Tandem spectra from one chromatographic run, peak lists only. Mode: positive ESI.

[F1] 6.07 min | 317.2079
143.105 / 0.047
177.167 / 0.112
185.137 / 0.097
257.089 / 0.103
265.176 / 0.097
299.219 / 0.065
300.132 / 0.126
317.205 / 1.000

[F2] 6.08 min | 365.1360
88.080 / 0.206
91.058 / 0.193
177.125 / 0.167
189.008 / 0.173
195.125 / 0.140
213.030 / 0.183
221.185 / 0.152
358.244 / 0.142
363.309 / 0.167
365.132 / 1.000

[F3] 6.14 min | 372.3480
195.114 / 0.154
249.063 / 0.160
268.258 / 0.178
283.265 / 1.000
300.254 / 0.160
309.282 / 0.196
310.304 / 0.211
321.239 / 0.215
353.262 / 0.181
370.327 / 0.308

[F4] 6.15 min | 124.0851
85.041 / 0.067
124.087 / 1.000

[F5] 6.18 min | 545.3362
169.090 / 0.329
213.110 / 0.421
227.128 / 0.832
357.218 / 0.425
357.244 / 0.558
371.238 / 0.665
383.208 / 1.000
384.217 / 0.592
401.225 / 0.801
527.318 / 0.521

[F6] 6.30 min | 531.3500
133.084 / 0.049
189.158 / 0.070
227.128 / 0.095
343.248 / 0.072
369.218 / 0.071
371.241 / 0.105
513.353 / 0.058
514.338 / 0.086
529.306 / 0.057
531.348 / 1.000

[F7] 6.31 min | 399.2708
161.073 / 0.054
227.054 / 0.063
227.131 / 0.091
277.191 / 0.057
280.205 / 0.075
296.293 / 0.109
297.302 / 0.069
379.196 / 0.061
397.285 / 0.063
399.272 / 1.000

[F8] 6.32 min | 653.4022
161.095 / 0.056
184.072 / 0.359
255.230 / 0.075
263.187 / 0.045
278.168 / 0.043
465.300 / 0.061
467.317 / 0.053
651.367 / 0.063
651.410 / 0.056
653.400 / 1.000

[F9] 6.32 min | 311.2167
135.047 / 0.165
193.153 / 0.203
264.122 / 0.150
266.193 / 0.146
273.221 / 0.118
277.141 / 0.122
293.246 / 0.174
309.133 / 0.230
309.212 / 0.134
311.219 / 1.000

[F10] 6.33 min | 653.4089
155.141 / 0.041
171.100 / 0.047
184.072 / 0.883
185.073 / 0.043
217.125 / 0.045
443.243 / 0.045
465.300 / 0.046
467.310 / 0.055
651.392 / 0.110
653.407 / 1.000

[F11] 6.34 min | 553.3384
170.032 / 0.118
189.112 / 0.094
211.093 / 0.164
221.126 / 0.088
251.158 / 0.094
279.227 / 0.092
343.249 / 0.083
365.220 / 0.087
551.343 / 0.210
553.334 / 1.000

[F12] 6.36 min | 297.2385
107.088 / 0.165
123.112 / 0.165
135.115 / 0.143
169.133 / 0.163
173.133 / 0.148
239.238 / 0.138
262.220 / 0.184
263.167 / 0.141
279.230 / 1.000
280.230 / 0.160

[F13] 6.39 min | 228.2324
170.090 / 0.182
186.172 / 0.035
209.188 / 0.204
228.229 / 1.000

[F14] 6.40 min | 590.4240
149.061 / 0.180
165.085 / 0.158
177.109 / 0.212
191.074 / 0.220
198.986 / 0.166
211.124 / 0.235
225.125 / 0.154
247.199 / 0.206
588.343 / 0.248
590.419 / 1.000

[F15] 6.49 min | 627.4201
227.128 / 0.619
241.155 / 0.401
253.168 / 0.382
281.190 / 0.536
433.316 / 0.421
435.329 / 0.688
453.351 / 0.536
609.422 / 0.720
610.435 / 0.530
627.421 / 1.000

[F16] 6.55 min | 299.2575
97.103 / 0.347
99.080 / 0.130
112.122 / 0.204
123.122 / 0.138
191.021 / 0.141
255.212 / 0.141
263.228 / 0.128
280.231 / 0.204
281.261 / 0.159
299.253 / 1.000

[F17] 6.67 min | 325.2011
97.100 / 0.160
111.080 / 0.264
138.135 / 0.220
191.072 / 0.198
205.123 / 0.167
268.269 / 0.201
285.292 / 0.226
307.254 / 0.182
323.273 / 0.167
325.201 / 1.000

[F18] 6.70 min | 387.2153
148.986 / 0.752
149.991 / 0.165
167.146 / 0.134
247.198 / 0.072
277.253 / 0.033
341.287 / 0.074
343.271 / 0.081
353.305 / 0.047
367.247 / 0.096
385.292 / 1.000

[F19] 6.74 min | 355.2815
113.078 / 0.091
119.086 / 0.082
122.057 / 0.077
131.088 / 0.097
181.152 / 0.078
279.193 / 0.077
313.291 / 0.204
331.299 / 0.334
332.306 / 0.079
355.280 / 1.000

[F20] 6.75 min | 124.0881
113.659 / 0.038
124.086 / 1.000

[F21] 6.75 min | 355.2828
93.033 / 0.067
95.084 / 0.091
133.090 / 0.066
245.222 / 0.103
331.298 / 0.296
332.310 / 0.104
337.218 / 0.073
338.225 / 0.077
353.310 / 0.072
355.280 / 1.000

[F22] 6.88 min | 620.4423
245.939 / 0.077
269.934 / 0.049
289.939 / 0.062
435.323 / 0.067
475.990 / 0.059
478.002 / 0.088
540.010 / 0.137
541.459 / 0.067
617.398 / 0.048
620.443 / 1.000

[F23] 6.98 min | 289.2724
89.062 / 0.113
107.071 / 1.000
108.075 / 0.122
181.121 / 0.124
183.208 / 0.101
187.965 / 0.109
205.018 / 0.111
227.228 / 0.097
228.242 / 0.128
231.093 / 0.124

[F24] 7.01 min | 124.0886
107.057 / 0.044
124.087 / 1.000

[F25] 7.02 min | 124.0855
97.065 / 0.058
108.055 / 0.098
124.087 / 1.000

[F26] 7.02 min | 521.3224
99.039 / 0.163
185.112 / 0.309
197.229 / 0.157
265.086 / 0.177
285.273 / 0.172
409.195 / 0.417
485.303 / 0.155
519.343 / 0.227
519.398 / 0.225
521.320 / 1.000

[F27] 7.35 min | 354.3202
95.011 / 0.070
99.065 / 0.099
113.133 / 0.070
147.082 / 0.086
313.288 / 0.255
331.306 / 1.000
332.306 / 0.512
336.308 / 0.089
349.312 / 0.190
354.317 / 0.855

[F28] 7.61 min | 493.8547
85.105 / 0.458
89.060 / 0.603
132.103 / 0.277
133.086 / 1.000
169.199 / 0.351
177.113 / 0.486
219.120 / 0.358
284.284 / 0.330
362.217 / 0.291
481.263 / 0.372

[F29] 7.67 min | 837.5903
99.044 / 0.020
175.121 / 0.023
184.074 / 0.020
409.196 / 0.019
808.006 / 0.030
833.629 / 0.023
834.530 / 0.018
834.638 / 0.043
835.483 / 0.022
837.589 / 1.000

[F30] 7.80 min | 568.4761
94.073 / 0.157
214.130 / 0.148
297.220 / 0.151
327.208 / 0.190
328.259 / 0.146
467.346 / 0.142
551.453 / 1.000
552.457 / 0.327
565.342 / 0.159
568.470 / 0.954

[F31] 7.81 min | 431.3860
147.118 / 0.185
201.157 / 0.174
233.191 / 0.210
237.215 / 0.185
395.368 / 0.302
396.366 / 0.395
413.343 / 0.188
413.382 / 1.000
414.340 / 0.235
414.380 / 0.381

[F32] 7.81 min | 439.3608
95.086 / 1.000
113.130 / 0.400
125.100 / 0.467
245.150 / 0.376
259.171 / 0.443
261.189 / 0.612
270.226 / 0.382
281.276 / 0.424
421.402 / 0.497
437.229 / 0.400

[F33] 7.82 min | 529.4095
175.144 / 0.034
187.146 / 0.074
189.163 / 0.033
357.243 / 0.040
407.331 / 0.050
449.338 / 0.098
450.348 / 0.031
467.353 / 0.136
468.352 / 0.075
529.409 / 1.000

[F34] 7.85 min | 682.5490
97.103 / 0.170
111.116 / 0.221
311.184 / 0.139
353.231 / 0.146
377.236 / 0.156
645.487 / 0.143
665.515 / 0.297
679.447 / 0.168
680.439 / 0.363
682.548 / 1.000

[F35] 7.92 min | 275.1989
131.084 / 0.159
135.113 / 0.183
157.100 / 0.159
192.108 / 0.204
193.109 / 0.087
206.865 / 0.033
215.175 / 1.000
216.176 / 0.252
275.200 / 0.504

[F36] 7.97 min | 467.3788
137.093 / 0.224
179.178 / 0.412
193.120 / 0.496
217.155 / 0.312
235.135 / 0.308
255.224 / 0.332
285.188 / 0.228
377.293 / 0.252
408.341 / 0.320
465.354 / 1.000

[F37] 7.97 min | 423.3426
95.081 / 0.064
109.064 / 0.106
175.151 / 0.101
177.164 / 0.068
191.109 / 0.072
202.164 / 0.072
217.201 / 0.064
273.224 / 0.076
279.269 / 0.062
423.344 / 1.000

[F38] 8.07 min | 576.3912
89.061 / 0.110
133.086 / 0.118
177.111 / 0.083
221.138 / 0.056
254.138 / 0.055
565.394 / 0.113
565.893 / 0.088
573.906 / 0.240
574.406 / 0.182
576.384 / 1.000

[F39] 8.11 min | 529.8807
133.085 / 1.000
177.111 / 0.746
245.132 / 0.186
283.175 / 0.189
297.319 / 0.219
511.398 / 0.316
521.370 / 0.390
521.871 / 0.352
525.286 / 0.460
529.882 / 0.251

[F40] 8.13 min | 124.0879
97.064 / 0.035
124.086 / 1.000

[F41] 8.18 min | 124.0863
123.086 / 0.024
123.117 / 0.031
124.035 / 0.108
124.087 / 1.000

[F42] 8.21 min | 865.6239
133.085 / 0.013
233.171 / 0.009
473.223 / 0.010
475.346 / 0.010
477.354 / 0.172
478.362 / 0.025
861.667 / 0.025
862.677 / 0.031
863.572 / 0.018
865.622 / 1.000

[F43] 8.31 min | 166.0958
124.088 / 0.395
166.094 / 1.000

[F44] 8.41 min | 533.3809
115.066 / 0.026
138.135 / 0.024
168.037 / 0.023
174.079 / 0.023
249.113 / 0.069
275.118 / 0.024
308.305 / 0.023
336.804 / 0.023
531.355 / 0.023
533.379 / 1.000

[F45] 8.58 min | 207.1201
124.086 / 0.076
125.082 / 0.060
148.086 / 0.103
165.112 / 0.582
166.097 / 0.160
166.118 / 0.142
191.141 / 0.042
207.124 / 1.000

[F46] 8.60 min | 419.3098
85.100 / 0.087
127.146 / 0.621
128.149 / 0.088
149.022 / 1.000
153.091 / 0.085
161.131 / 0.070
167.033 / 0.167
272.005 / 0.077
293.171 / 0.205
417.333 / 0.142

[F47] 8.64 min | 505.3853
110.067 / 0.058
159.118 / 0.073
168.043 / 0.063
193.120 / 0.062
197.076 / 0.049
251.135 / 0.052
326.250 / 0.066
335.182 / 0.073
503.381 / 0.133
505.385 / 1.000

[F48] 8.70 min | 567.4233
131.105 / 0.031
167.980 / 0.026
273.185 / 0.032
282.283 / 0.059
299.173 / 0.026
310.311 / 0.035
315.136 / 0.029
391.241 / 0.028
565.563 / 0.036
567.424 / 1.000

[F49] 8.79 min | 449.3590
85.101 / 0.060
139.076 / 0.082
141.159 / 0.080
149.022 / 0.057
155.102 / 0.104
285.161 / 0.063
390.299 / 0.095
393.347 / 0.062
447.278 / 0.065
449.359 / 1.000

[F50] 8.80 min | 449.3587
141.167 / 0.214
147.048 / 0.214
155.177 / 0.198
175.050 / 0.183
181.100 / 0.263
391.327 / 0.202
431.747 / 0.191
447.293 / 0.221
447.335 / 0.168
449.358 / 1.000

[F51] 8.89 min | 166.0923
83.024 / 0.074
84.048 / 0.066
103.120 / 0.029
124.086 / 1.000
125.068 / 0.237
125.093 / 0.067
126.065 / 0.096

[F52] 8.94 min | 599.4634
273.195 / 0.024
317.173 / 0.097
393.357 / 0.022
411.362 / 1.000
411.869 / 0.021
412.364 / 0.286
413.371 / 0.056

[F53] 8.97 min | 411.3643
127.070 / 0.930
175.106 / 0.647
181.047 / 0.600
195.117 / 0.577
209.913 / 0.541
239.085 / 0.612
325.294 / 0.612
394.357 / 0.565
409.193 / 1.000
409.254 / 0.765

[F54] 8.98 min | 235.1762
86.095 / 0.203
151.034 / 0.072
160.881 / 0.014
235.178 / 1.000

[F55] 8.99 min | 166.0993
107.062 / 0.020
120.080 / 0.029
124.052 / 0.009
124.086 / 0.285
125.065 / 0.019
125.088 / 0.016
137.128 / 0.019
148.087 / 0.039
166.096 / 1.000

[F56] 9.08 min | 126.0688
85.039 / 0.055
126.065 / 1.000

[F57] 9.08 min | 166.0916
82.027 / 0.255
121.077 / 0.238
123.092 / 0.251
124.087 / 1.000
125.065 / 0.181
126.074 / 0.203
148.082 / 0.577

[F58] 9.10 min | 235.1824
86.098 / 0.153
87.102 / 0.058
136.089 / 0.044
169.032 / 0.019
188.111 / 0.044
193.110 / 0.031
230.884 / 0.017
235.181 / 1.000

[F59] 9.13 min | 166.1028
82.024 / 0.100
123.089 / 0.141
124.046 / 0.187
124.088 / 1.000
125.081 / 0.189
148.081 / 0.241

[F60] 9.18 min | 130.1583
121.968 / 0.106
130.158 / 1.000

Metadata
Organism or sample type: Homo sapiens
Acquired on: maXis
Preparation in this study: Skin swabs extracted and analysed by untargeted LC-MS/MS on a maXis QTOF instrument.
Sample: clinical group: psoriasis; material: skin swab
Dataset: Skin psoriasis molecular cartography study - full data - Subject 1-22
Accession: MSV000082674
